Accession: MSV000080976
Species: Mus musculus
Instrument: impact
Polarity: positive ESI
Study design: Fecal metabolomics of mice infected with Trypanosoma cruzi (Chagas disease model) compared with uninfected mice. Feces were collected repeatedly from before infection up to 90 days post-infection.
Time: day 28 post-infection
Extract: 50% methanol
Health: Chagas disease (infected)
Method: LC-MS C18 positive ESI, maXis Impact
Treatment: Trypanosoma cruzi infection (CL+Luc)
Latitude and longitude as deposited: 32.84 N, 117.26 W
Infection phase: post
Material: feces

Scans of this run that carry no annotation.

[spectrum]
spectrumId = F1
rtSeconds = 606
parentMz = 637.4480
| mz | Rel. Int. |
| --- | --- |
| 117.095 | 753 |
| 175.136 | 579 |
| 389.250 | 788 |
| 419.262 | 652 |
| 447.293 | 1000 |
| 453.294 | 394 |
| 477.304 | 592 |
| 482.316 | 393 |
| 505.335 | 767 |
| 535.347 | 508 |
| 563.377 | 735 |
| 593.388 | 554 |
| 621.419 | 590 |
| 635.168 | 429 |

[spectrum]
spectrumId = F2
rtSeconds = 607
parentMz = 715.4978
| mz | Rel. Int. |
| --- | --- |
| 87.048 | 498 |
| 99.085 | 457 |
| 115.079 | 492 |
| 117.095 | 1000 |
| 133.090 | 530 |
| 157.126 | 573 |
| 175.136 | 953 |
| 447.294 | 599 |
| 505.335 | 481 |
| 563.375 | 441 |
| 679.460 | 459 |
| 712.142 | 720 |
| 712.476 | 909 |
| 712.812 | 473 |

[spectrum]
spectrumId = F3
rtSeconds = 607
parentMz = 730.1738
| mz | Rel. Int. |
| --- | --- |
| 99.085 | 438 |
| 117.095 | 1000 |
| 157.125 | 442 |
| 175.137 | 757 |
| 233.177 | 430 |
| 389.248 | 568 |
| 447.288 | 666 |
| 505.329 | 618 |
| 563.373 | 717 |
| 621.419 | 566 |
| 679.460 | 614 |
| 726.481 | 580 |
| 726.818 | 655 |
| 727.149 | 477 |

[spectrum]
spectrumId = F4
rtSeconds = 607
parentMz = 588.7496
| mz | Rel. Int. |
| --- | --- |
| 117.095 | 312 |
| 175.136 | 308 |
| 313.201 | 313 |
| 331.213 | 240 |
| 371.242 | 267 |
| 380.247 | 307 |
| 389.254 | 839 |
| 409.269 | 348 |
| 438.289 | 428 |
| 447.294 | 1000 |
| 448.299 | 259 |
| 467.310 | 380 |
| 505.338 | 821 |
| 563.378 | 694 |

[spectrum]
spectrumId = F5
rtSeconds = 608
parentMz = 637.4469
| mz | Rel. Int. |
| --- | --- |
| 117.095 | 679 |
| 175.136 | 430 |
| 361.221 | 392 |
| 389.252 | 663 |
| 419.263 | 553 |
| 424.274 | 367 |
| 447.293 | 1000 |
| 453.295 | 386 |
| 477.305 | 537 |
| 505.334 | 693 |
| 535.346 | 441 |
| 563.376 | 728 |
| 593.387 | 536 |
| 621.418 | 645 |

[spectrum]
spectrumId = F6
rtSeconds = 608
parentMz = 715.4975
| mz | Rel. Int. |
| --- | --- |
| 115.079 | 407 |
| 117.095 | 1000 |
| 157.126 | 465 |
| 175.136 | 792 |
| 233.177 | 423 |
| 389.252 | 509 |
| 447.294 | 600 |
| 505.336 | 640 |
| 563.377 | 446 |
| 621.419 | 575 |
| 679.462 | 562 |
| 711.805 | 470 |
| 712.141 | 659 |
| 712.473 | 636 |

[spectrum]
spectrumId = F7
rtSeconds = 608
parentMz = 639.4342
| mz | Rel. Int. |
| --- | --- |
| 117.095 | 64 |
| 389.252 | 84 |
| 409.269 | 49 |
| 419.262 | 72 |
| 424.273 | 74 |
| 447.292 | 104 |
| 453.295 | 62 |
| 477.304 | 47 |
| 482.316 | 61 |
| 505.335 | 96 |
| 563.377 | 72 |
| 593.388 | 53 |
| 621.418 | 85 |
| 639.434 | 1000 |

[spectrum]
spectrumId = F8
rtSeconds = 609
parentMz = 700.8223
| mz | Rel. Int. |
| --- | --- |
| 99.085 | 457 |
| 115.080 | 458 |
| 117.095 | 1000 |
| 157.125 | 514 |
| 175.136 | 884 |
| 233.178 | 465 |
| 447.293 | 558 |
| 505.334 | 490 |
| 563.375 | 518 |
| 621.416 | 436 |
| 679.461 | 463 |
| 697.468 | 760 |
| 697.802 | 807 |
| 698.135 | 490 |

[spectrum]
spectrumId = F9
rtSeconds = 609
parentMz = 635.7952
| mz | Rel. Int. |
| --- | --- |
| 117.095 | 675 |
| 175.136 | 502 |
| 361.220 | 536 |
| 389.251 | 860 |
| 419.263 | 633 |
| 424.274 | 550 |
| 447.294 | 1000 |
| 477.303 | 479 |
| 482.316 | 462 |
| 505.335 | 820 |
| 535.348 | 490 |
| 563.375 | 712 |
| 593.389 | 537 |
| 621.420 | 686 |

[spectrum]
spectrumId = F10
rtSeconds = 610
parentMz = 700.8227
| mz | Rel. Int. |
| --- | --- |
| 99.085 | 486 |
| 115.080 | 454 |
| 117.095 | 1000 |
| 133.089 | 437 |
| 157.126 | 427 |
| 175.137 | 847 |
| 389.252 | 541 |
| 447.294 | 587 |
| 505.335 | 615 |
| 563.378 | 555 |
| 621.421 | 590 |
| 679.461 | 588 |
| 697.469 | 615 |
| 697.800 | 572 |

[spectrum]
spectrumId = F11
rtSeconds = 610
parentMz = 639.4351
| mz | Rel. Int. |
| --- | --- |
| 117.095 | 61 |
| 389.252 | 90 |
| 395.254 | 49 |
| 419.264 | 75 |
| 424.274 | 58 |
| 447.294 | 107 |
| 453.295 | 58 |
| 477.305 | 58 |
| 482.317 | 58 |
| 505.337 | 80 |
| 563.378 | 83 |
| 593.388 | 56 |
| 621.419 | 75 |
| 639.436 | 1000 |

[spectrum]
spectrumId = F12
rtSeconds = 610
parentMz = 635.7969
| mz | Rel. Int. |
| --- | --- |
| 117.095 | 565 |
| 175.136 | 495 |
| 361.223 | 422 |
| 389.252 | 789 |
| 419.264 | 620 |
| 424.274 | 494 |
| 447.294 | 1000 |
| 453.295 | 468 |
| 477.306 | 534 |
| 505.335 | 712 |
| 535.345 | 422 |
| 563.377 | 694 |
| 593.389 | 526 |
| 621.421 | 701 |

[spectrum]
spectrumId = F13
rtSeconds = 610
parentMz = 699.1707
| mz | Rel. Int. |
| --- | --- |
| 117.095 | 780 |
| 157.126 | 411 |
| 175.136 | 596 |
| 389.253 | 537 |
| 432.270 | 362 |
| 447.294 | 550 |
| 461.293 | 386 |
| 505.335 | 507 |
| 563.377 | 474 |
| 621.418 | 457 |
| 679.459 | 482 |
| 696.798 | 846 |
| 697.129 | 1000 |
| 697.464 | 861 |

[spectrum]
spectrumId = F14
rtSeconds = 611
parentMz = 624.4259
| mz | Rel. Int. |
| --- | --- |
| 117.095 | 51 |
| 175.136 | 34 |
| 389.253 | 55 |
| 402.260 | 36 |
| 431.281 | 36 |
| 433.280 | 50 |
| 447.293 | 62 |
| 460.304 | 33 |
| 505.335 | 55 |
| 549.363 | 37 |
| 563.380 | 48 |
| 607.403 | 42 |
| 621.421 | 56 |
| 624.424 | 1000 |

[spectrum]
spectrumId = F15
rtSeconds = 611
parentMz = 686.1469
| mz | Rel. Int. |
| --- | --- |
| 115.079 | 465 |
| 117.095 | 1000 |
| 157.126 | 545 |
| 175.136 | 821 |
| 389.250 | 527 |
| 419.263 | 474 |
| 447.294 | 691 |
| 505.335 | 712 |
| 563.377 | 595 |
| 621.417 | 560 |
| 679.460 | 553 |
| 682.792 | 664 |
| 683.128 | 980 |
| 683.461 | 572 |

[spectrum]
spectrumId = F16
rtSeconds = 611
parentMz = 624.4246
| mz | Rel. Int. |
| --- | --- |
| 117.095 | 47 |
| 375.237 | 35 |
| 389.253 | 51 |
| 402.261 | 33 |
| 431.281 | 41 |
| 433.279 | 48 |
| 447.295 | 67 |
| 491.319 | 44 |
| 505.336 | 59 |
| 549.361 | 36 |
| 563.376 | 54 |
| 607.401 | 41 |
| 621.419 | 59 |
| 624.425 | 1000 |

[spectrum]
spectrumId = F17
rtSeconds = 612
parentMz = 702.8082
| mz | Rel. Int. |
| --- | --- |
| 117.094 | 81 |
| 175.136 | 55 |
| 389.253 | 74 |
| 403.252 | 60 |
| 409.268 | 55 |
| 432.272 | 61 |
| 447.292 | 95 |
| 461.292 | 59 |
| 490.313 | 61 |
| 505.335 | 85 |
| 563.376 | 68 |
| 621.420 | 70 |
| 679.460 | 77 |
| 702.810 | 1000 |

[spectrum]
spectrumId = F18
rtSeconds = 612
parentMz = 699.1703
| mz | Rel. Int. |
| --- | --- |
| 117.095 | 503 |
| 175.136 | 423 |
| 389.252 | 374 |
| 432.272 | 318 |
| 447.295 | 477 |
| 461.293 | 340 |
| 505.336 | 377 |
| 563.377 | 395 |
| 621.418 | 385 |
| 667.425 | 314 |
| 679.463 | 353 |
| 696.796 | 898 |
| 697.132 | 1000 |
| 697.467 | 750 |

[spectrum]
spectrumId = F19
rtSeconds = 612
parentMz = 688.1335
| mz | Rel. Int. |
| --- | --- |
| 117.094 | 75 |
| 175.136 | 58 |
| 389.252 | 65 |
| 410.260 | 54 |
| 439.280 | 59 |
| 447.294 | 92 |
| 468.300 | 52 |
| 497.322 | 62 |
| 505.334 | 69 |
| 563.376 | 66 |
| 621.419 | 68 |
| 679.462 | 71 |
| 681.442 | 57 |
| 688.134 | 1000 |

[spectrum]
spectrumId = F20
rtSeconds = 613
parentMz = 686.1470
| mz | Rel. Int. |
| --- | --- |
| 117.095 | 1000 |
| 157.126 | 441 |
| 175.136 | 587 |
| 233.177 | 459 |
| 389.253 | 612 |
| 447.294 | 691 |
| 505.336 | 632 |
| 563.376 | 646 |
| 621.417 | 581 |
| 623.401 | 450 |
| 679.461 | 591 |
| 681.440 | 479 |
| 682.790 | 432 |
| 683.125 | 424 |

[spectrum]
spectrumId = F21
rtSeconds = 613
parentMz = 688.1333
| mz | Rel. Int. |
| --- | --- |
| 117.095 | 80 |
| 175.136 | 59 |
| 389.253 | 75 |
| 410.259 | 63 |
| 438.287 | 54 |
| 447.293 | 90 |
| 468.302 | 57 |
| 497.323 | 56 |
| 505.336 | 69 |
| 563.377 | 72 |
| 621.417 | 73 |
| 679.461 | 74 |
| 681.442 | 62 |
| 688.133 | 1000 |

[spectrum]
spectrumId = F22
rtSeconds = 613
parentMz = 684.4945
| mz | Rel. Int. |
| --- | --- |
| 117.095 | 891 |
| 175.136 | 680 |
| 389.252 | 612 |
| 409.269 | 435 |
| 439.279 | 480 |
| 447.295 | 686 |
| 505.335 | 614 |
| 563.378 | 614 |
| 621.419 | 629 |
| 679.461 | 674 |
| 681.442 | 535 |
| 682.122 | 750 |
| 682.451 | 1000 |
| 682.790 | 735 |

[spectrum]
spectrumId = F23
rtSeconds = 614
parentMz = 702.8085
| mz | Rel. Int. |
| --- | --- |
| 117.095 | 87 |
| 175.135 | 70 |
| 389.253 | 78 |
| 409.268 | 60 |
| 432.272 | 73 |
| 447.293 | 113 |
| 461.292 | 82 |
| 490.313 | 77 |
| 505.335 | 93 |
| 519.335 | 66 |
| 563.378 | 79 |
| 621.418 | 105 |
| 679.460 | 98 |
| 702.809 | 1000 |

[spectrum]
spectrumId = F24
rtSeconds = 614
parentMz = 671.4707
| mz | Rel. Int. |
| --- | --- |
| 117.095 | 932 |
| 157.126 | 523 |
| 175.136 | 844 |
| 389.254 | 681 |
| 446.288 | 559 |
| 447.293 | 1000 |
| 463.287 | 535 |
| 505.334 | 910 |
| 521.330 | 524 |
| 563.377 | 889 |
| 621.419 | 688 |
| 637.413 | 535 |
| 668.116 | 609 |
| 668.453 | 876 |

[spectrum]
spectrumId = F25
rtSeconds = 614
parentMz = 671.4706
| mz | Rel. Int. |
| --- | --- |
| 117.095 | 1000 |
| 175.136 | 716 |
| 233.177 | 446 |
| 389.252 | 693 |
| 405.245 | 618 |
| 446.285 | 483 |
| 447.294 | 983 |
| 463.289 | 506 |
| 504.327 | 488 |
| 505.335 | 934 |
| 563.377 | 826 |
| 621.420 | 715 |
| 637.415 | 555 |
| 668.450 | 479 |

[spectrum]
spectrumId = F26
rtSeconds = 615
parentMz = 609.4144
| mz | Rel. Int. |
| --- | --- |
| 117.095 | 47 |
| 175.136 | 32 |
| 313.200 | 29 |
| 371.241 | 26 |
| 380.247 | 37 |
| 389.253 | 73 |
| 409.269 | 43 |
| 438.289 | 43 |
| 447.294 | 100 |
| 467.309 | 35 |
| 496.331 | 30 |
| 505.335 | 76 |
| 563.376 | 74 |
| 609.414 | 1000 |

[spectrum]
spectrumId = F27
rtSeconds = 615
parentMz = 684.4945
| mz | Rel. Int. |
| --- | --- |
| 117.095 | 535 |
| 175.136 | 414 |
| 389.252 | 465 |
| 439.280 | 365 |
| 447.294 | 601 |
| 468.301 | 374 |
| 505.334 | 470 |
| 563.376 | 465 |
| 621.418 | 428 |
| 679.461 | 454 |
| 681.442 | 387 |
| 682.120 | 772 |
| 682.454 | 1000 |
| 682.788 | 634 |

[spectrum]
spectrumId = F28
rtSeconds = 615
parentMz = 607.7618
| mz | Rel. Int. |
| --- | --- |
| 117.095 | 339 |
| 313.201 | 310 |
| 331.211 | 327 |
| 351.227 | 262 |
| 371.243 | 287 |
| 380.248 | 340 |
| 389.253 | 802 |
| 409.269 | 401 |
| 438.290 | 417 |
| 447.294 | 1000 |
| 467.309 | 351 |
| 496.332 | 335 |
| 505.335 | 803 |
| 563.377 | 769 |

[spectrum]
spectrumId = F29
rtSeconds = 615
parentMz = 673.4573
| mz | Rel. Int. |
| --- | --- |
| 117.095 | 67 |
| 175.136 | 52 |
| 389.252 | 79 |
| 417.266 | 65 |
| 438.291 | 51 |
| 446.286 | 66 |
| 447.294 | 114 |
| 475.307 | 58 |
| 504.330 | 54 |
| 505.335 | 94 |
| 563.376 | 73 |
| 621.419 | 68 |
| 637.413 | 60 |
| 673.457 | 1000 |

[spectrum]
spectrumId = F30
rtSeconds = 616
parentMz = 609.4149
| mz | Rel. Int. |
| --- | --- |
| 117.095 | 46 |
| 175.136 | 28 |
| 313.200 | 29 |
| 331.210 | 27 |
| 380.248 | 37 |
| 389.252 | 74 |
| 409.269 | 50 |
| 438.289 | 44 |
| 447.294 | 99 |
| 467.310 | 37 |
| 496.330 | 30 |
| 505.335 | 76 |
| 563.377 | 68 |
| 609.414 | 1000 |

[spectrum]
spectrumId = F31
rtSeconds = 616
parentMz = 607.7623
| mz | Rel. Int. |
| --- | --- |
| 117.095 | 425 |
| 175.136 | 268 |
| 313.201 | 305 |
| 331.210 | 274 |
| 380.247 | 359 |
| 389.253 | 716 |
| 409.270 | 459 |
| 438.289 | 505 |
| 447.294 | 1000 |
| 448.297 | 261 |
| 467.310 | 372 |
| 496.331 | 288 |
| 505.335 | 838 |
| 563.377 | 758 |

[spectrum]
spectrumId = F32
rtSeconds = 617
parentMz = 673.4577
| mz | Rel. Int. |
| --- | --- |
| 117.095 | 78 |
| 175.136 | 58 |
| 389.251 | 77 |
| 405.247 | 57 |
| 417.266 | 55 |
| 446.287 | 68 |
| 447.295 | 116 |
| 475.308 | 72 |
| 504.328 | 60 |
| 505.334 | 86 |
| 563.376 | 76 |
| 621.419 | 71 |
| 637.415 | 62 |
| 673.458 | 1000 |

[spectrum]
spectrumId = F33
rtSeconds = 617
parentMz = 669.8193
| mz | Rel. Int. |
| --- | --- |
| 117.095 | 859 |
| 175.136 | 605 |
| 389.251 | 730 |
| 405.247 | 539 |
| 417.267 | 482 |
| 446.287 | 513 |
| 447.292 | 1000 |
| 463.290 | 504 |
| 475.307 | 499 |
| 505.336 | 778 |
| 521.330 | 454 |
| 563.376 | 740 |
| 621.418 | 707 |
| 637.414 | 634 |

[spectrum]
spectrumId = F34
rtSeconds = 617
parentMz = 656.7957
| mz | Rel. Int. |
| --- | --- |
| 117.095 | 867 |
| 175.136 | 588 |
| 389.251 | 738 |
| 419.263 | 795 |
| 424.276 | 478 |
| 447.293 | 1000 |
| 477.306 | 521 |
| 505.336 | 753 |
| 535.346 | 484 |
| 563.379 | 703 |
| 593.387 | 571 |
| 621.419 | 827 |
| 651.430 | 665 |
| 653.777 | 605 |

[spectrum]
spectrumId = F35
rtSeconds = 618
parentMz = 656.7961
| mz | Rel. Int. |
| --- | --- |
| 117.095 | 825 |
| 175.136 | 502 |
| 389.254 | 747 |
| 419.264 | 654 |
| 447.295 | 1000 |
| 453.294 | 517 |
| 477.305 | 552 |
| 482.318 | 458 |
| 505.337 | 856 |
| 535.347 | 576 |
| 563.378 | 772 |
| 593.390 | 598 |
| 621.420 | 748 |
| 651.430 | 740 |

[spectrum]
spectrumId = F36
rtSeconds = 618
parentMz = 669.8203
| mz | Rel. Int. |
| --- | --- |
| 117.095 | 768 |
| 175.137 | 592 |
| 389.253 | 627 |
| 417.267 | 513 |
| 446.287 | 469 |
| 447.294 | 1000 |
| 463.289 | 481 |
| 505.337 | 787 |
| 563.378 | 701 |
| 621.419 | 713 |
| 637.416 | 503 |
| 667.448 | 545 |
| 667.780 | 574 |
| 668.115 | 501 |

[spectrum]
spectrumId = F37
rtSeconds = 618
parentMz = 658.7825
| mz | Rel. Int. |
| --- | --- |
| 117.095 | 74 |
| 389.253 | 86 |
| 395.253 | 62 |
| 419.264 | 75 |
| 424.274 | 78 |
| 447.294 | 116 |
| 453.296 | 66 |
| 477.305 | 67 |
| 482.317 | 65 |
| 505.336 | 88 |
| 563.379 | 81 |
| 621.419 | 94 |
| 651.431 | 75 |
| 658.783 | 1000 |

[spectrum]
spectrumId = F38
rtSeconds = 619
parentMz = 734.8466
| mz | Rel. Int. |
| --- | --- |
| 99.085 | 466 |
| 115.079 | 407 |
| 117.095 | 1000 |
| 133.090 | 462 |
| 157.127 | 406 |
| 175.136 | 744 |
| 233.178 | 439 |
| 447.295 | 478 |
| 505.338 | 391 |
| 563.379 | 342 |
| 731.157 | 347 |
| 731.492 | 708 |
| 731.826 | 583 |
| 732.159 | 383 |

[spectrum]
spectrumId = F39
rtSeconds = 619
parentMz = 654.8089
| mz | Rel. Int. |
| --- | --- |
| 117.095 | 845 |
| 175.136 | 699 |
| 389.253 | 769 |
| 419.263 | 651 |
| 424.274 | 525 |
| 447.295 | 1000 |
| 477.304 | 592 |
| 482.317 | 555 |
| 505.336 | 833 |
| 535.347 | 589 |
| 563.378 | 725 |
| 593.390 | 558 |
| 621.422 | 814 |
| 651.432 | 721 |

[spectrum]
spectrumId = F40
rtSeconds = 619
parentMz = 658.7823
| mz | Rel. Int. |
| --- | --- |
| 117.095 | 72 |
| 389.252 | 82 |
| 409.269 | 57 |
| 419.263 | 69 |
| 424.274 | 70 |
| 438.290 | 56 |
| 447.295 | 109 |
| 453.294 | 60 |
| 482.317 | 57 |
| 505.336 | 80 |
| 563.379 | 83 |
| 621.419 | 84 |
| 651.431 | 73 |
| 658.783 | 1000 |

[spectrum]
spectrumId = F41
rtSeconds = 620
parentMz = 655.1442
| mz | Rel. Int. |
| --- | --- |
| 117.095 | 696 |
| 389.253 | 681 |
| 409.270 | 519 |
| 419.263 | 669 |
| 424.275 | 554 |
| 447.294 | 1000 |
| 453.296 | 643 |
| 477.305 | 505 |
| 482.316 | 509 |
| 505.337 | 801 |
| 563.378 | 749 |
| 593.388 | 520 |
| 621.420 | 776 |
| 651.430 | 740 |

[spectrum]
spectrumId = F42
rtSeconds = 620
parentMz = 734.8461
| mz | Rel. Int. |
| --- | --- |
| 115.080 | 458 |
| 117.095 | 1000 |
| 157.125 | 448 |
| 175.136 | 773 |
| 233.177 | 430 |
| 389.253 | 480 |
| 447.292 | 498 |
| 505.335 | 578 |
| 563.379 | 492 |
| 621.417 | 515 |
| 679.463 | 493 |
| 731.154 | 502 |
| 731.488 | 657 |
| 731.825 | 540 |

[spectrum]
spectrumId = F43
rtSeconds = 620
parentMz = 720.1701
| mz | Rel. Int. |
| --- | --- |
| 99.085 | 450 |
| 115.079 | 392 |
| 117.095 | 1000 |
| 133.090 | 440 |
| 157.126 | 556 |
| 175.136 | 784 |
| 233.178 | 464 |
| 447.292 | 467 |
| 563.377 | 403 |
| 621.421 | 385 |
| 716.480 | 384 |
| 716.814 | 825 |
| 717.148 | 906 |
| 717.485 | 667 |

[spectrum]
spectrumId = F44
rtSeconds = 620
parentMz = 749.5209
| mz | Rel. Int. |
| --- | --- |
| 117.095 | 1000 |
| 157.125 | 493 |
| 175.136 | 844 |
| 389.249 | 638 |
| 447.289 | 819 |
| 476.298 | 429 |
| 505.330 | 771 |
| 563.373 | 635 |
| 621.415 | 777 |
| 679.461 | 604 |
| 737.504 | 588 |
| 745.828 | 547 |
| 746.162 | 624 |
| 746.498 | 549 |

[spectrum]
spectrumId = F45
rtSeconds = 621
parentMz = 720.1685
| mz | Rel. Int. |
| --- | --- |
| 99.085 | 424 |
| 115.079 | 450 |
| 117.095 | 1000 |
| 133.090 | 378 |
| 157.126 | 499 |
| 175.136 | 713 |
| 447.293 | 511 |
| 505.335 | 447 |
| 563.376 | 415 |
| 621.417 | 426 |
| 679.460 | 434 |
| 716.814 | 702 |
| 717.149 | 573 |
| 717.485 | 427 |

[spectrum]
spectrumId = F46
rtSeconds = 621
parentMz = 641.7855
| mz | Rel. Int. |
| --- | --- |
| 117.095 | 869 |
| 175.136 | 578 |
| 375.238 | 593 |
| 389.251 | 793 |
| 402.259 | 565 |
| 433.276 | 781 |
| 447.294 | 1000 |
| 460.303 | 581 |
| 491.320 | 589 |
| 505.336 | 761 |
| 563.377 | 721 |
| 607.403 | 624 |
| 621.421 | 794 |
| 638.673 | 619 |

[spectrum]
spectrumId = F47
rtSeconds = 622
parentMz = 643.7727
| mz | Rel. Int. |
| --- | --- |
| 117.095 | 53 |
| 375.238 | 45 |
| 389.253 | 62 |
| 402.262 | 43 |
| 431.281 | 53 |
| 433.278 | 59 |
| 447.294 | 80 |
| 491.319 | 47 |
| 505.334 | 64 |
| 549.363 | 44 |
| 563.377 | 56 |
| 607.403 | 43 |
| 621.419 | 56 |
| 643.772 | 1000 |

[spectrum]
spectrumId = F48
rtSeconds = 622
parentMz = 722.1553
| mz | Rel. Int. |
| --- | --- |
| 117.094 | 75 |
| 157.125 | 46 |
| 389.252 | 55 |
| 409.268 | 45 |
| 432.270 | 45 |
| 447.293 | 62 |
| 461.293 | 54 |
| 490.314 | 48 |
| 505.334 | 58 |
| 519.334 | 45 |
| 563.378 | 52 |
| 621.420 | 59 |
| 679.460 | 56 |
| 722.154 | 1000 |

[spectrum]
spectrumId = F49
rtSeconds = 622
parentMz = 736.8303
| mz | Rel. Int. |
| --- | --- |
| 117.095 | 83 |
| 175.136 | 67 |
| 389.252 | 79 |
| 425.263 | 60 |
| 438.288 | 59 |
| 447.293 | 95 |
| 454.285 | 60 |
| 483.305 | 64 |
| 505.334 | 72 |
| 512.326 | 65 |
| 563.375 | 68 |
| 621.419 | 64 |
| 679.459 | 74 |
| 736.831 | 1000 |

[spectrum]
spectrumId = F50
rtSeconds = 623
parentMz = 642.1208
| mz | Rel. Int. |
| --- | --- |
| 117.095 | 682 |
| 175.136 | 555 |
| 375.236 | 495 |
| 389.253 | 778 |
| 431.281 | 478 |
| 433.279 | 786 |
| 447.294 | 1000 |
| 489.321 | 447 |
| 491.319 | 635 |
| 505.337 | 790 |
| 549.361 | 510 |
| 563.377 | 653 |
| 607.404 | 636 |
| 621.418 | 649 |

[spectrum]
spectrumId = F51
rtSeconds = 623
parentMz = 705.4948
| mz | Rel. Int. |
| --- | --- |
| 117.095 | 1000 |
| 157.126 | 474 |
| 175.136 | 791 |
| 233.177 | 408 |
| 389.252 | 432 |
| 419.264 | 420 |
| 447.294 | 594 |
| 505.334 | 474 |
| 563.376 | 472 |
| 621.420 | 499 |
| 679.462 | 449 |
| 702.139 | 659 |
| 702.474 | 855 |
| 702.810 | 475 |

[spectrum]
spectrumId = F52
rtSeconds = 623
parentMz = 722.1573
| mz | Rel. Int. |
| --- | --- |
| 117.095 | 85 |
| 175.136 | 57 |
| 389.253 | 62 |
| 403.250 | 55 |
| 432.272 | 57 |
| 447.294 | 73 |
| 461.294 | 56 |
| 490.316 | 60 |
| 505.335 | 62 |
| 519.334 | 61 |
| 563.376 | 61 |
| 621.421 | 60 |
| 679.461 | 66 |
| 722.157 | 1000 |

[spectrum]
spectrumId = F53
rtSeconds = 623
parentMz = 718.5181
| mz | Rel. Int. |
| --- | --- |
| 117.095 | 638 |
| 175.136 | 531 |
| 389.252 | 420 |
| 432.273 | 353 |
| 447.296 | 549 |
| 461.293 | 426 |
| 490.315 | 376 |
| 505.337 | 439 |
| 563.378 | 400 |
| 621.419 | 503 |
| 679.462 | 478 |
| 716.146 | 865 |
| 716.480 | 1000 |
| 716.812 | 814 |

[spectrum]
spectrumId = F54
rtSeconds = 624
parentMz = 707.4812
| mz | Rel. Int. |
| --- | --- |
| 117.095 | 77 |
| 175.136 | 57 |
| 389.254 | 60 |
| 438.290 | 52 |
| 439.281 | 56 |
| 447.295 | 71 |
| 468.302 | 65 |
| 497.323 | 53 |
| 505.334 | 61 |
| 526.345 | 51 |
| 563.376 | 57 |
| 621.418 | 53 |
| 679.461 | 58 |
| 707.482 | 1000 |

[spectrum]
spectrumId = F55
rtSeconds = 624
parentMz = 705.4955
| mz | Rel. Int. |
| --- | --- |
| 99.085 | 523 |
| 117.095 | 1000 |
| 157.126 | 547 |
| 175.137 | 713 |
| 233.177 | 457 |
| 389.254 | 515 |
| 447.294 | 692 |
| 505.336 | 624 |
| 563.378 | 551 |
| 621.420 | 638 |
| 679.461 | 614 |
| 681.442 | 460 |
| 702.140 | 538 |
| 702.474 | 472 |

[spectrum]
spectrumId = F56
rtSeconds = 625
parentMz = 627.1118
| mz | Rel. Int. |
| --- | --- |
| 117.095 | 543 |
| 175.136 | 387 |
| 380.250 | 448 |
| 389.254 | 791 |
| 409.268 | 565 |
| 438.290 | 539 |
| 447.295 | 1000 |
| 467.313 | 392 |
| 505.337 | 850 |
| 563.378 | 714 |
| 621.420 | 840 |
| 624.090 | 643 |
| 624.426 | 620 |
| 624.761 | 419 |

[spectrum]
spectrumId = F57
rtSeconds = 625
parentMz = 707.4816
| mz | Rel. Int. |
| --- | --- |
| 117.095 | 62 |
| 175.136 | 46 |
| 389.252 | 48 |
| 409.271 | 48 |
| 438.290 | 48 |
| 439.281 | 57 |
| 447.294 | 81 |
| 468.301 | 54 |
| 497.321 | 57 |
| 505.337 | 63 |
| 563.378 | 51 |
| 621.419 | 56 |
| 679.462 | 69 |
| 707.482 | 1000 |

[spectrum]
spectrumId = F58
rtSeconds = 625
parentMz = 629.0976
| mz | Rel. Int. |
| --- | --- |
| 117.095 | 52 |
| 175.136 | 35 |
| 313.201 | 37 |
| 380.249 | 48 |
| 389.253 | 80 |
| 409.269 | 55 |
| 438.291 | 58 |
| 447.294 | 100 |
| 467.313 | 56 |
| 496.332 | 41 |
| 505.335 | 84 |
| 563.379 | 82 |
| 621.420 | 96 |
| 629.098 | 1000 |

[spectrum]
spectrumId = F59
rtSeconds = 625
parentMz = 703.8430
| mz | Rel. Int. |
| --- | --- |
| 117.095 | 1000 |
| 175.136 | 773 |
| 389.253 | 669 |
| 439.280 | 657 |
| 447.294 | 882 |
| 468.302 | 613 |
| 505.335 | 814 |
| 526.344 | 558 |
| 563.379 | 657 |
| 621.419 | 681 |
| 679.463 | 694 |
| 701.470 | 910 |
| 701.805 | 999 |
| 702.137 | 922 |

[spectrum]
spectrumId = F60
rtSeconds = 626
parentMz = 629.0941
| mz | Rel. Int. |
| --- | --- |
| 117.094 | 48 |
| 371.241 | 36 |
| 380.247 | 47 |
| 389.251 | 95 |
| 409.267 | 55 |
| 438.289 | 62 |
| 447.292 | 98 |
| 467.310 | 51 |
| 496.331 | 41 |
| 505.334 | 82 |
| 563.375 | 72 |
| 621.417 | 96 |
| 622.422 | 32 |
| 629.094 | 1000 |

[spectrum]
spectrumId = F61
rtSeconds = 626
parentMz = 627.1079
| mz | Rel. Int. |
| --- | --- |
| 117.095 | 409 |
| 175.135 | 338 |
| 380.246 | 445 |
| 389.250 | 780 |
| 409.267 | 492 |
| 438.288 | 534 |
| 447.292 | 1000 |
| 467.308 | 445 |
| 496.330 | 354 |
| 505.334 | 867 |
| 506.338 | 282 |
| 563.375 | 763 |
| 621.416 | 809 |
| 622.420 | 323 |

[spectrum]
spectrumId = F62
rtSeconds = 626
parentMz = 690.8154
| mz | Rel. Int. |
| --- | --- |
| 117.094 | 1000 |
| 157.126 | 599 |
| 175.135 | 859 |
| 233.177 | 517 |
| 389.250 | 624 |
| 405.245 | 490 |
| 446.284 | 562 |
| 447.292 | 899 |
| 475.305 | 492 |
| 505.332 | 760 |
| 563.375 | 682 |
| 621.417 | 681 |
| 637.414 | 515 |
| 679.458 | 660 |

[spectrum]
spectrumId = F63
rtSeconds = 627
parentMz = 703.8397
| mz | Rel. Int. |
| --- | --- |
| 117.094 | 702 |
| 175.135 | 627 |
| 389.250 | 600 |
| 410.257 | 509 |
| 439.279 | 583 |
| 447.292 | 739 |
| 497.318 | 544 |
| 505.333 | 652 |
| 563.374 | 572 |
| 621.416 | 680 |
| 679.458 | 669 |
| 701.465 | 900 |
| 701.800 | 1000 |
| 702.136 | 793 |

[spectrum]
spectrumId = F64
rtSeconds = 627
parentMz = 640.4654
| mz | Rel. Int. |
| --- | --- |
| 117.095 | 627 |
| 375.236 | 695 |
| 389.251 | 853 |
| 402.259 | 611 |
| 431.280 | 658 |
| 433.278 | 761 |
| 447.292 | 1000 |
| 460.300 | 544 |
| 491.318 | 707 |
| 505.334 | 884 |
| 549.361 | 662 |
| 563.374 | 842 |
| 607.402 | 726 |
| 621.417 | 773 |

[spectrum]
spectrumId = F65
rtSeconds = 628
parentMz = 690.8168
| mz | Rel. Int. |
| --- | --- |
| 117.094 | 1000 |
| 175.135 | 654 |
| 389.251 | 676 |
| 405.246 | 445 |
| 417.265 | 466 |
| 446.286 | 575 |
| 447.292 | 848 |
| 463.287 | 524 |
| 475.306 | 567 |
| 505.334 | 728 |
| 563.375 | 725 |
| 621.418 | 703 |
| 637.412 | 510 |
| 679.458 | 712 |

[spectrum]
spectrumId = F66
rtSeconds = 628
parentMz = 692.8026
| mz | Rel. Int. |
| --- | --- |
| 117.095 | 60 |
| 389.251 | 67 |
| 405.244 | 52 |
| 409.266 | 52 |
| 417.264 | 58 |
| 446.285 | 63 |
| 447.292 | 89 |
| 475.305 | 61 |
| 504.326 | 53 |
| 505.333 | 80 |
| 563.375 | 72 |
| 621.417 | 74 |
| 679.461 | 70 |
| 692.802 | 1000 |

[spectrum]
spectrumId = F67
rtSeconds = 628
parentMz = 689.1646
| mz | Rel. Int. |
| --- | --- |
| 117.095 | 1000 |
| 175.135 | 605 |
| 389.251 | 676 |
| 405.245 | 540 |
| 417.265 | 549 |
| 446.286 | 659 |
| 447.291 | 898 |
| 463.286 | 485 |
| 475.306 | 569 |
| 504.327 | 485 |
| 505.333 | 756 |
| 563.375 | 653 |
| 621.418 | 724 |
| 679.459 | 743 |

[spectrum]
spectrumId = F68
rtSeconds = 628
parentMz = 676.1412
| mz | Rel. Int. |
| --- | --- |
| 117.095 | 847 |
| 175.136 | 508 |
| 389.250 | 610 |
| 419.260 | 625 |
| 447.292 | 824 |
| 477.301 | 511 |
| 505.334 | 699 |
| 535.345 | 483 |
| 563.375 | 573 |
| 593.384 | 474 |
| 621.417 | 744 |
| 651.427 | 613 |
| 672.784 | 617 |
| 673.121 | 1000 |

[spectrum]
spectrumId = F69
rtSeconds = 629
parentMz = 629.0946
| mz | Rel. Int. |
| --- | --- |
| 117.095 | 44 |
| 313.200 | 34 |
| 380.247 | 43 |
| 389.252 | 71 |
| 409.267 | 60 |
| 438.289 | 59 |
| 447.293 | 103 |
| 467.310 | 48 |
| 496.331 | 36 |
| 505.334 | 86 |
| 563.376 | 76 |
| 621.418 | 86 |
| 622.421 | 28 |
| 629.096 | 1000 |

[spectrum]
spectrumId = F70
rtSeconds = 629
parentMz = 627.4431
| mz | Rel. Int. |
| --- | --- |
| 117.095 | 426 |
| 175.136 | 338 |
| 313.200 | 313 |
| 331.209 | 301 |
| 380.247 | 385 |
| 389.252 | 771 |
| 409.269 | 487 |
| 438.289 | 530 |
| 447.293 | 1000 |
| 467.310 | 449 |
| 496.330 | 342 |
| 505.334 | 826 |
| 563.376 | 835 |
| 621.418 | 848 |

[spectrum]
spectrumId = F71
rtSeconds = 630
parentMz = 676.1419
| mz | Rel. Int. |
| --- | --- |
| 117.095 | 885 |
| 175.136 | 764 |
| 361.220 | 533 |
| 389.252 | 738 |
| 419.263 | 686 |
| 447.294 | 1000 |
| 453.294 | 559 |
| 477.303 | 588 |
| 505.334 | 822 |
| 535.347 | 517 |
| 563.377 | 820 |
| 593.387 | 661 |
| 621.417 | 771 |
| 651.427 | 727 |

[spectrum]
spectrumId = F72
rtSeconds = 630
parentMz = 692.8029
| mz | Rel. Int. |
| --- | --- |
| 117.095 | 69 |
| 389.250 | 70 |
| 405.246 | 59 |
| 409.267 | 58 |
| 438.289 | 56 |
| 446.284 | 72 |
| 447.292 | 97 |
| 475.307 | 68 |
| 504.329 | 60 |
| 505.333 | 77 |
| 563.375 | 71 |
| 621.418 | 72 |
| 679.459 | 86 |
| 692.804 | 1000 |

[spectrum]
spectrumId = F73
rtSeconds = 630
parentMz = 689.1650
| mz | Rel. Int. |
| --- | --- |
| 117.095 | 952 |
| 175.136 | 766 |
| 389.252 | 844 |
| 405.247 | 643 |
| 409.267 | 641 |
| 446.285 | 717 |
| 447.292 | 1000 |
| 505.334 | 835 |
| 563.376 | 773 |
| 621.418 | 816 |
| 637.413 | 621 |
| 679.460 | 776 |
| 686.792 | 677 |
| 687.125 | 700 |

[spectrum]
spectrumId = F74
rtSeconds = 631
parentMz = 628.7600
| mz | Rel. Int. |
| --- | --- |
| 117.095 | 46 |
| 313.199 | 29 |
| 380.247 | 42 |
| 389.251 | 78 |
| 409.267 | 53 |
| 438.287 | 57 |
| 447.292 | 106 |
| 467.310 | 52 |
| 496.330 | 40 |
| 505.335 | 84 |
| 563.375 | 85 |
| 621.416 | 88 |
| 622.420 | 32 |
| 628.760 | 1000 |

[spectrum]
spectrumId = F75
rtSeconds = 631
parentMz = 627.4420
| mz | Rel. Int. |
| --- | --- |
| 117.095 | 453 |
| 175.136 | 354 |
| 313.199 | 289 |
| 380.247 | 421 |
| 389.251 | 822 |
| 409.267 | 497 |
| 438.287 | 509 |
| 447.292 | 1000 |
| 467.309 | 504 |
| 496.329 | 387 |
| 505.334 | 834 |
| 563.375 | 777 |
| 621.416 | 901 |
| 622.421 | 298 |

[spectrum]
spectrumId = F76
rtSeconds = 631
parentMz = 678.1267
| mz | Rel. Int. |
| --- | --- |
| 117.095 | 68 |
| 389.251 | 72 |
| 395.252 | 58 |
| 409.266 | 58 |
| 419.261 | 64 |
| 424.273 | 67 |
| 438.288 | 62 |
| 447.292 | 80 |
| 453.293 | 75 |
| 505.334 | 79 |
| 563.375 | 70 |
| 621.416 | 79 |
| 651.429 | 62 |
| 678.127 | 1000 |

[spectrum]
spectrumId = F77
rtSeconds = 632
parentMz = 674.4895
| mz | Rel. Int. |
| --- | --- |
| 117.095 | 935 |
| 175.136 | 744 |
| 389.251 | 840 |
| 419.261 | 751 |
| 424.271 | 703 |
| 438.288 | 667 |
| 447.294 | 1000 |
| 453.293 | 647 |
| 477.303 | 631 |
| 482.314 | 703 |
| 505.334 | 819 |
| 563.376 | 884 |
| 621.417 | 906 |
| 651.427 | 793 |

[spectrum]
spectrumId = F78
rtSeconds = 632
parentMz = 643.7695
| mz | Rel. Int. |
| --- | --- |
| 117.094 | 70 |
| 389.250 | 57 |
| 409.266 | 63 |
| 431.281 | 54 |
| 433.279 | 58 |
| 438.289 | 60 |
| 447.292 | 86 |
| 491.320 | 43 |
| 505.335 | 59 |
| 563.375 | 49 |
| 621.419 | 62 |
| 641.923 | 181 |
| 642.174 | 271 |
| 643.771 | 1000 |

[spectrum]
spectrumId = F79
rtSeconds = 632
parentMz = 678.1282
| mz | Rel. Int. |
| --- | --- |
| 117.095 | 64 |
| 389.251 | 63 |
| 409.269 | 58 |
| 419.262 | 60 |
| 424.274 | 61 |
| 438.289 | 67 |
| 447.293 | 80 |
| 453.294 | 68 |
| 482.315 | 58 |
| 505.334 | 73 |
| 563.377 | 65 |
| 621.418 | 71 |
| 651.428 | 65 |
| 678.128 | 1000 |

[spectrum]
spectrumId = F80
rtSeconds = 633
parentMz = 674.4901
| mz | Rel. Int. |
| --- | --- |
| 117.095 | 798 |
| 175.136 | 621 |
| 389.251 | 646 |
| 409.269 | 596 |
| 419.262 | 665 |
| 424.274 | 598 |
| 447.293 | 1000 |
| 453.294 | 746 |
| 477.304 | 586 |
| 482.315 | 618 |
| 505.334 | 772 |
| 563.376 | 721 |
| 621.419 | 798 |
| 651.429 | 621 |

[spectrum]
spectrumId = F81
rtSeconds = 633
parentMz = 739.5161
| mz | Rel. Int. |
| --- | --- |
| 99.085 | 456 |
| 115.079 | 406 |
| 117.095 | 991 |
| 157.126 | 530 |
| 175.136 | 874 |
| 233.177 | 548 |
| 447.293 | 411 |
| 505.334 | 566 |
| 621.417 | 398 |
| 679.462 | 457 |
| 736.159 | 728 |
| 736.495 | 1000 |
| 736.831 | 417 |
| 737.499 | 503 |

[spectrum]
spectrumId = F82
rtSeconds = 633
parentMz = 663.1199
| mz | Rel. Int. |
| --- | --- |
| 117.094 | 60 |
| 389.250 | 56 |
| 402.260 | 49 |
| 409.269 | 46 |
| 431.280 | 61 |
| 438.288 | 46 |
| 447.293 | 69 |
| 460.300 | 46 |
| 467.311 | 44 |
| 491.319 | 53 |
| 505.333 | 65 |
| 563.375 | 59 |
| 621.418 | 59 |
| 663.118 | 1000 |

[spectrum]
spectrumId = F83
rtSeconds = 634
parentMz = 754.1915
| mz | Rel. Int. |
| --- | --- |
| 99.084 | 402 |
| 117.095 | 1000 |
| 157.125 | 390 |
| 175.136 | 678 |
| 233.177 | 375 |
| 389.253 | 372 |
| 447.292 | 532 |
| 454.285 | 408 |
| 505.336 | 458 |
| 563.375 | 396 |
| 621.420 | 484 |
| 679.458 | 624 |
| 737.503 | 509 |
| 750.832 | 438 |

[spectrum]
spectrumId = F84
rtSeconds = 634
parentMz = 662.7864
| mz | Rel. Int. |
| --- | --- |
| 117.095 | 60 |
| 375.238 | 51 |
| 389.253 | 61 |
| 431.282 | 57 |
| 433.279 | 66 |
| 447.294 | 87 |
| 460.303 | 57 |
| 489.323 | 51 |
| 491.320 | 56 |
| 505.334 | 71 |
| 563.377 | 60 |
| 607.405 | 52 |
| 621.419 | 73 |
| 662.786 | 1000 |

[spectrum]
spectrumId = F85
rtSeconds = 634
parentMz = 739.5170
| mz | Rel. Int. |
| --- | --- |
| 99.085 | 479 |
| 117.095 | 1000 |
| 157.126 | 458 |
| 175.136 | 888 |
| 233.177 | 583 |
| 389.252 | 493 |
| 447.293 | 563 |
| 505.334 | 494 |
| 621.419 | 444 |
| 679.464 | 471 |
| 735.827 | 463 |
| 736.161 | 736 |
| 736.494 | 728 |
| 737.502 | 504 |

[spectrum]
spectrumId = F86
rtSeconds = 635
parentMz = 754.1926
| mz | Rel. Int. |
| --- | --- |
| 117.095 | 1000 |
| 175.136 | 699 |
| 233.177 | 530 |
| 389.250 | 451 |
| 447.294 | 633 |
| 483.305 | 485 |
| 505.336 | 542 |
| 512.328 | 460 |
| 563.379 | 557 |
| 621.421 | 688 |
| 679.461 | 679 |
| 737.503 | 541 |
| 750.501 | 471 |
| 750.836 | 475 |

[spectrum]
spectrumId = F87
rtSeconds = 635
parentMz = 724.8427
| mz | Rel. Int. |
| --- | --- |
| 99.085 | 408 |
| 115.080 | 500 |
| 117.095 | 1000 |
| 157.126 | 535 |
| 175.136 | 864 |
| 233.177 | 466 |
| 447.293 | 479 |
| 482.315 | 410 |
| 505.336 | 543 |
| 679.462 | 483 |
| 709.469 | 408 |
| 721.485 | 821 |
| 721.823 | 900 |
| 722.157 | 481 |

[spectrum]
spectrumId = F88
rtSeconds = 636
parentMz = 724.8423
| mz | Rel. Int. |
| --- | --- |
| 99.085 | 419 |
| 115.080 | 389 |
| 117.095 | 1000 |
| 157.125 | 412 |
| 175.136 | 591 |
| 233.177 | 412 |
| 439.281 | 377 |
| 447.295 | 529 |
| 505.336 | 426 |
| 563.376 | 512 |
| 621.419 | 475 |
| 679.460 | 443 |
| 721.486 | 674 |
| 721.822 | 605 |

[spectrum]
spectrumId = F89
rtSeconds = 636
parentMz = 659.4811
| mz | Rel. Int. |
| --- | --- |
| 117.095 | 727 |
| 175.136 | 663 |
| 375.237 | 704 |
| 389.254 | 868 |
| 433.278 | 873 |
| 438.289 | 607 |
| 447.294 | 1000 |
| 460.304 | 708 |
| 491.320 | 715 |
| 505.337 | 864 |
| 549.363 | 661 |
| 563.376 | 837 |
| 607.404 | 703 |
| 621.419 | 837 |

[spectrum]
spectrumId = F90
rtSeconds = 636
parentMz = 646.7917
| mz | Rel. Int. |
| --- | --- |
| 117.095 | 434 |
| 380.248 | 384 |
| 389.252 | 702 |
| 409.268 | 453 |
| 438.290 | 536 |
| 447.294 | 879 |
| 467.312 | 432 |
| 496.332 | 395 |
| 505.337 | 835 |
| 563.377 | 729 |
| 621.419 | 709 |
| 643.440 | 610 |
| 643.773 | 1000 |
| 644.107 | 492 |

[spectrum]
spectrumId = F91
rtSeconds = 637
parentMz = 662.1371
| mz | Rel. Int. |
| --- | --- |
| 117.095 | 778 |
| 389.253 | 726 |
| 402.261 | 534 |
| 431.282 | 673 |
| 433.278 | 730 |
| 438.289 | 533 |
| 447.295 | 1000 |
| 460.303 | 646 |
| 491.320 | 671 |
| 505.336 | 810 |
| 549.362 | 582 |
| 563.377 | 770 |
| 607.405 | 692 |
| 621.418 | 817 |
